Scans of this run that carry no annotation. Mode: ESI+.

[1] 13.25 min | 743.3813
121.063 82
123.039 256
137.055 227
163.071 94
179.068 83
181.084 123
184.072 999
185.077 72
193.086 73
195.098 107
209.080 86
223.094 127
223.124 74
237.110 108
251.089 78
253.144 77
255.122 199
267.122 82
269.135 147
293.137 103
295.152 105
311.155 93
323.151 95
325.158 88
329.156 112
337.161 89
369.194 126
379.221 77
382.195 89
385.185 125
387.205 115
397.184 73
425.213 110
603.535 92
605.549 132
741.653 76

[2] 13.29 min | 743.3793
121.059 120
123.040 289
137.055 186
179.069 100
181.083 191
183.064 98
184.072 999
193.084 165
195.100 81
197.078 119
209.078 155
211.094 84
221.113 91
223.093 89
237.111 175
251.126 94
253.107 114
255.121 225
267.122 114
295.153 101
309.131 132
325.161 97
341.157 127
345.165 102
363.177 83
369.156 84
369.187 115
381.188 126
383.171 101
385.183 146
387.195 106
399.199 104
421.224 97
427.231 94
603.539 122
605.551 168

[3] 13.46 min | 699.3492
121.058 26
123.040 122
124.997 45
137.055 30
165.050 26
181.083 104
183.061 27
184.072 999
185.078 29
193.082 66
195.100 34
197.077 38
207.098 54
209.079 52
221.113 48
223.093 40
235.134 36
237.108 71
251.128 36
253.105 30
255.122 88
279.119 32
281.138 26
295.154 28
313.160 36
323.152 43
327.141 31
329.157 48
337.158 47
339.135 27
339.291 43
341.157 33
367.168 27
381.193 26
383.203 26
385.186 75

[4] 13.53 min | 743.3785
95.078 95
121.063 116
123.038 409
125.020 82
137.054 237
179.067 79
179.105 84
181.083 243
183.060 95
184.072 999
185.076 77
193.081 115
195.096 110
197.078 144
209.079 153
221.113 123
223.091 150
237.107 109
237.143 93
253.101 78
255.121 116
256.120 88
267.118 152
279.120 81
311.149 106
325.161 108
329.159 118
339.175 84
349.160 82
383.173 135
383.207 90
385.187 163
387.201 186
425.223 85
603.538 86
741.619 123

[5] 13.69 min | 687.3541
121.062 76
123.039 193
137.057 99
163.067 40
177.089 40
179.103 34
181.079 64
183.058 62
193.083 72
197.078 67
209.078 81
223.099 52
237.105 97
239.089 47
251.124 72
253.139 68
255.122 143
291.122 35
293.134 58
295.152 36
309.123 38
327.155 34
327.182 52
329.158 134
330.158 41
341.152 43
343.176 54
365.194 46
367.170 39
369.156 52
379.179 43
385.184 88
387.199 54
685.339 40
685.436 999
685.592 56

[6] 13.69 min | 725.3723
121.059 45
123.040 219
137.053 64
146.980 64
179.108 49
181.079 94
193.080 54
195.097 38
197.079 52
209.078 45
211.095 40
221.114 53
223.093 64
235.094 44
237.111 113
251.082 44
251.125 77
255.125 73
267.119 38
279.122 45
297.132 43
307.152 70
311.148 59
365.193 44
367.171 43
381.189 61
383.204 45
395.195 40
425.214 40
542.494 313
543.498 79
666.484 138
667.490 45
685.437 999
686.443 449
687.445 92

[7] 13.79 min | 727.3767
123.037 57
137.055 75
139.070 35
146.978 40
179.067 55
181.081 58
183.062 47
193.082 40
197.078 48
209.078 72
221.118 38
235.133 42
237.110 79
251.086 43
253.105 46
255.118 89
295.156 33
311.145 46
313.164 46
337.272 41
339.138 36
351.182 38
367.172 34
367.203 42
369.192 43
387.196 50
399.199 36
542.491 125
543.494 83
666.476 90
667.480 48
685.435 999
686.439 422
687.442 100
725.565 58
725.604 37

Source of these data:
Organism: Homo sapiens
Instrument: maXis
This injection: material: sputum; clinical group: cystic fibrosis; extract: ethyl acetate and methanol; method: Bruker maXis Impact II, C18 reversed-phase LC-MS/MS
Title: Longitudinal CF Sputum Samples
